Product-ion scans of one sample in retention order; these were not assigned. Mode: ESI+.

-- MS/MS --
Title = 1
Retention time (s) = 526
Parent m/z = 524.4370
109.100 | 16 / 128.106 | 47 / 129.114 | 18 / 153.095 | 12 / 155.115 | 22
163.108 | 13 / 169.123 | 12 / 224.199 | 100 / 225.206 | 30 / 228.192 | 16
229.211 | 14 / 242.205 | 91 / 243.218 | 30 / 260.182 | 18 / 260.223 | 84
261.231 | 16 / 506.458 | 23 / 507.457 | 18

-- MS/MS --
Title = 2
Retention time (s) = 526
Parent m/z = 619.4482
167.107 | 13 / 177.123 | 14 / 180.093 | 16 / 259.200 | 17 / 267.270 | 12
311.252 | 18 / 313.240 | 17 / 331.957 | 14 / 337.228 | 14 / 531.348 | 21
532.376 | 14 / 559.401 | 12 / 599.450 | 12 / 602.405 | 12 / 617.385 | 13
617.465 | 63 / 617.509 | 72 / 619.451 | 100

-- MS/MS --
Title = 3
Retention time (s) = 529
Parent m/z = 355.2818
222.054 | 6 / 245.230 | 8 / 333.843 | 4 / 337.364 | 9 / 353.283 | 9
353.326 | 9 / 355.279 | 100

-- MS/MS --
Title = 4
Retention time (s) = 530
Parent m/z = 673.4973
122.092 | 3 / 140.117 | 3 / 158.128 | 3 / 233.159 | 4 / 335.215 | 14
339.282 | 4 / 341.307 | 3 / 360.203 | 3 / 377.257 | 3 / 391.232 | 5
563.352 | 4 / 652.499 | 3 / 652.540 | 3 / 670.527 | 3 / 670.641 | 4
671.300 | 3 / 671.482 | 8 / 673.497 | 100

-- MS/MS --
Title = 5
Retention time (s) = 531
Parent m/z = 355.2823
95.077 | 67 / 119.095 | 100 / 123.077 | 74 / 229.187 | 33 / 234.229 | 69
311.157 | 49 / 338.190 | 23 / 341.806 | 22 / 353.200 | 65 / 353.367 | 39

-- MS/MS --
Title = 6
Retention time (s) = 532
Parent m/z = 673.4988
95.086 | 5 / 185.156 | 5 / 309.226 | 4 / 321.237 | 8 / 325.286 | 4
335.214 | 9 / 336.223 | 4 / 339.294 | 6 / 340.290 | 6 / 391.258 | 6
411.363 | 5 / 424.324 | 5 / 563.358 | 5 / 653.535 | 4 / 671.423 | 6
671.499 | 25 / 671.575 | 5 / 673.498 | 100

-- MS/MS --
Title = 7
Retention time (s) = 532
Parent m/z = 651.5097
245.191 | 13 / 295.226 | 14 / 337.103 | 100 / 337.281 | 18 / 339.283 | 30
339.297 | 28 / 340.273 | 15 / 351.263 | 18 / 355.288 | 19 / 369.262 | 30
439.341 | 13 / 535.385 | 15 / 631.497 | 14 / 632.501 | 16 / 633.509 | 23
648.501 | 26 / 649.504 | 43 / 651.512 | 29

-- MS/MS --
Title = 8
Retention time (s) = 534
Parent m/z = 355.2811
111.067 | 10 / 125.098 | 18 / 137.126 | 10 / 163.100 | 23 / 222.049 | 13
238.189 | 10 / 261.126 | 8 / 294.244 | 11 / 330.683 | 5 / 353.324 | 16
355.277 | 100

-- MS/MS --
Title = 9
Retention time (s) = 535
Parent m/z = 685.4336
99.083 | 14 / 117.094 | 15 / 175.126 | 22 / 227.115 | 15 / 233.168 | 20
267.163 | 36 / 292.227 | 11 / 339.285 | 26 / 349.240 | 11 / 369.237 | 11
399.232 | 16 / 425.290 | 12 / 465.344 | 12 / 494.406 | 17 / 527.385 | 11
671.493 | 12 / 683.525 | 14 / 685.426 | 100

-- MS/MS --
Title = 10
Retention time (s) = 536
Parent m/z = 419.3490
139.115 | 5 / 166.198 | 2 / 336.317 | 3 / 419.344 | 100

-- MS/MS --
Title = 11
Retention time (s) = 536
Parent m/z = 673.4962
87.042 | 5 / 113.090 | 4 / 166.118 | 4 / 170.986 | 4 / 277.154 | 4
281.276 | 4 / 303.268 | 4 / 309.276 | 6 / 335.217 | 12 / 339.268 | 8
359.307 | 4 / 391.240 | 9 / 393.218 | 4 / 415.276 | 4 / 460.394 | 4
573.426 | 4 / 671.493 | 23 / 673.497 | 100

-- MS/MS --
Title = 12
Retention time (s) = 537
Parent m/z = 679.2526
159.118 | 8 / 185.121 | 8 / 208.100 | 8 / 337.028 | 10 / 337.073 | 13
337.107 | 51 / 338.109 | 8 / 365.134 | 100 / 366.107 | 10 / 366.139 | 30
423.316 | 8 / 440.182 | 8 / 465.341 | 8 / 663.459 | 14 / 676.449 | 10
676.493 | 12 / 676.530 | 14 / 677.513 | 10

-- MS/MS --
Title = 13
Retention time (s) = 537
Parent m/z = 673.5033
95.075 | 6 / 140.109 | 5 / 191.109 | 3 / 209.170 | 6 / 219.135 | 4
298.278 | 5 / 335.198 | 5 / 335.229 | 6 / 337.275 | 4 / 339.286 | 9
373.209 | 4 / 391.207 | 4 / 391.253 | 5 / 655.482 | 4 / 670.452 | 5
670.533 | 4 / 671.506 | 9 / 673.500 | 100

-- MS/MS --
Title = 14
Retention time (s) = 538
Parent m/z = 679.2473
111.080 | 9 / 169.090 | 9 / 192.150 | 9 / 206.108 | 8 / 232.120 | 8
336.860 | 8 / 337.102 | 70 / 365.140 | 100 / 366.132 | 15 / 398.284 | 8
477.358 | 8 / 548.455 | 11 / 605.459 | 8 / 608.356 | 10 / 675.475 | 11
676.505 | 28 / 677.292 | 8 / 677.538 | 13

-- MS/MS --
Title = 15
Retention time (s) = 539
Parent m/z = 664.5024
97.097 | 48 / 141.099 | 49 / 180.098 | 43 / 181.116 | 39 / 193.135 | 43
194.116 | 78 / 233.187 | 40 / 283.223 | 38 / 293.217 | 56 / 336.214 | 39
383.221 | 59 / 426.350 | 42 / 495.268 | 52 / 646.501 | 41 / 661.450 | 42
661.491 | 100 / 662.452 | 68 / 662.545 | 41

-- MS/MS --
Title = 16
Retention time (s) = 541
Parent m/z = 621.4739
151.043 | 12 / 177.127 | 11 / 219.153 | 11 / 229.142 | 11 / 246.970 | 13
373.299 | 12 / 379.242 | 12 / 393.957 | 14 / 453.324 | 13 / 491.325 | 34
491.365 | 12 / 533.381 | 30 / 603.468 | 12 / 618.515 | 14 / 619.423 | 11
619.508 | 22 / 619.544 | 18 / 621.470 | 100

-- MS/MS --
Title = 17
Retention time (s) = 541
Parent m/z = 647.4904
229.147 | 10 / 244.188 | 10 / 275.198 | 10 / 291.182 | 9 / 293.221 | 20
336.289 | 13 / 337.105 | 24 / 339.276 | 23 / 365.276 | 10 / 405.222 | 9
405.242 | 11 / 433.311 | 11 / 531.374 | 21 / 532.366 | 8 / 631.490 | 14
632.515 | 9 / 645.509 | 12 / 647.482 | 100

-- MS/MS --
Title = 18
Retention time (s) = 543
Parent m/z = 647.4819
209.116 | 7 / 277.203 | 11 / 293.209 | 6 / 312.255 | 8 / 336.283 | 7
337.106 | 16 / 339.295 | 9 / 367.263 | 15 / 406.260 | 7 / 434.278 | 6
531.365 | 9 / 559.377 | 11 / 559.401 | 10 / 629.476 | 10 / 631.432 | 8
631.482 | 14 / 645.468 | 10 / 647.487 | 100

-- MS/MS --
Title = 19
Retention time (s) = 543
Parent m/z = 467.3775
96.083 | 7 / 109.105 | 8 / 165.143 | 13 / 166.132 | 8 / 181.122 | 6
226.168 | 9 / 325.302 | 9 / 352.287 | 16 / 449.333 | 7 / 449.415 | 7
451.345 | 13 / 462.329 | 5 / 464.365 | 9 / 464.977 | 6 / 465.317 | 14
465.358 | 51 / 465.418 | 5 / 467.377 | 100

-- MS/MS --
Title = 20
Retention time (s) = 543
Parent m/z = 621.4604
189.160 | 50 / 207.105 | 41 / 233.080 | 27 / 234.219 | 28 / 263.122 | 35
273.223 | 36 / 293.213 | 28 / 297.282 | 39 / 339.177 | 44 / 339.287 | 38
491.331 | 46 / 492.333 | 55 / 520.386 | 37 / 540.009 | 33 / 619.450 | 42
619.479 | 37 / 619.536 | 45 / 621.462 | 100

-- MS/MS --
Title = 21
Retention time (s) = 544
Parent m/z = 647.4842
167.128 | 5 / 209.114 | 7 / 211.033 | 8 / 223.127 | 6 / 229.145 | 6
247.133 | 6 / 293.212 | 11 / 337.102 | 31 / 339.294 | 9 / 367.251 | 8
433.292 | 5 / 517.355 | 13 / 518.347 | 6 / 559.400 | 14 / 629.468 | 10
632.537 | 5 / 645.464 | 14 / 647.478 | 100

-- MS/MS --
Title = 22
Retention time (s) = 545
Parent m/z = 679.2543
117.095 | 12 / 169.122 | 9 / 171.125 | 11 / 212.196 | 9 / 263.254 | 9
274.197 | 8 / 337.076 | 16 / 337.106 | 32 / 338.089 | 17 / 365.129 | 100
366.081 | 11 / 366.143 | 20 / 368.204 | 10 / 385.252 | 8 / 395.253 | 12
597.932 | 9 / 677.461 | 12 / 677.532 | 21

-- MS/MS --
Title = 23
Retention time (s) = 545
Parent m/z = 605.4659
212.204 | 10 / 247.214 | 13 / 249.189 | 10 / 265.184 | 10 / 267.184 | 10
279.229 | 10 / 325.212 | 14 / 365.135 | 14 / 369.232 | 11 / 422.295 | 10
493.368 | 14 / 587.467 | 13 / 588.437 | 10 / 588.476 | 10 / 589.481 | 10
602.438 | 12 / 603.461 | 22 / 605.467 | 100

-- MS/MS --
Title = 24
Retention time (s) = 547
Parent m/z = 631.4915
119.081 | 11 / 145.104 | 11 / 211.171 | 13 / 233.162 | 11 / 265.227 | 12
268.218 | 15 / 293.195 | 12 / 311.261 | 11 / 313.264 | 20 / 337.271 | 13
339.293 | 19 / 355.286 | 14 / 373.160 | 15 / 493.415 | 11 / 612.532 | 14
615.508 | 15 / 629.414 | 17 / 631.488 | 100

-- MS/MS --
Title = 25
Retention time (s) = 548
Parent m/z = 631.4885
169.128 | 8 / 227.126 | 13 / 273.200 | 8 / 275.203 | 14 / 279.198 | 7
292.174 | 7 / 302.221 | 6 / 313.221 | 7 / 313.276 | 6 / 314.274 | 7
326.267 | 7 / 339.296 | 15 / 349.242 | 8 / 351.251 | 8 / 612.625 | 6
617.453 | 6 / 629.457 | 13 / 631.491 | 100

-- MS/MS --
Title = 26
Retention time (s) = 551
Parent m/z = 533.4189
81.064 | 24 / 93.069 | 41 / 135.110 | 18 / 147.122 | 27 / 184.179 | 19
189.165 | 25 / 209.197 | 21 / 220.211 | 26 / 233.135 | 30 / 251.159 | 17
252.209 | 24 / 259.122 | 19 / 325.206 | 18 / 489.839 | 20 / 519.385 | 18
531.363 | 27 / 531.394 | 21 / 533.422 | 100

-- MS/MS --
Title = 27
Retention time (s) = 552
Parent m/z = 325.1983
109.102 | 68 / 156.988 | 100 / 191.187 | 64 / 269.146 | 64 / 323.182 | 74

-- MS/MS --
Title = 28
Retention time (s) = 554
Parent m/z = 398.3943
97.040 | 4 / 110.096 | 11 / 111.118 | 7 / 139.108 | 8 / 147.098 | 7
229.143 | 13 / 255.210 | 7 / 256.226 | 9 / 309.326 | 10 / 337.097 | 6
355.205 | 9 / 363.331 | 10 / 367.351 | 7 / 378.239 | 6 / 381.386 | 13
396.353 | 8 / 396.390 | 9 / 398.394 | 100

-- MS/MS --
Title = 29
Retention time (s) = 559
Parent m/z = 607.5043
121.103 | 42 / 163.115 | 34 / 179.145 | 39 / 180.148 | 40 / 277.215 | 61
295.224 | 44 / 313.277 | 61 / 314.288 | 24 / 339.294 | 42 / 351.254 | 65
352.250 | 26 / 353.272 | 35 / 589.485 | 100 / 590.401 | 26 / 590.476 | 50
592.568 | 38 / 604.479 | 32 / 605.471 | 37

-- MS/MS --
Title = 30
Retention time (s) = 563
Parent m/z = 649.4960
112.861 | 6 / 166.130 | 11 / 181.120 | 6 / 261.210 | 9 / 313.203 | 10
336.271 | 8 / 336.309 | 9 / 337.105 | 75 / 338.100 | 16 / 365.237 | 7
407.273 | 7 / 517.370 | 6 / 533.337 | 6 / 533.375 | 21 / 534.401 | 9
646.502 | 7 / 647.466 | 10 / 649.495 | 100

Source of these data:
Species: Homo sapiens
Instrument: maXis
Extract: 80% methanol
Method: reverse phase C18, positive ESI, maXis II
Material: skin swab
Clinical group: deceased
Treatment: decomposition of donor body outdoors
Dataset: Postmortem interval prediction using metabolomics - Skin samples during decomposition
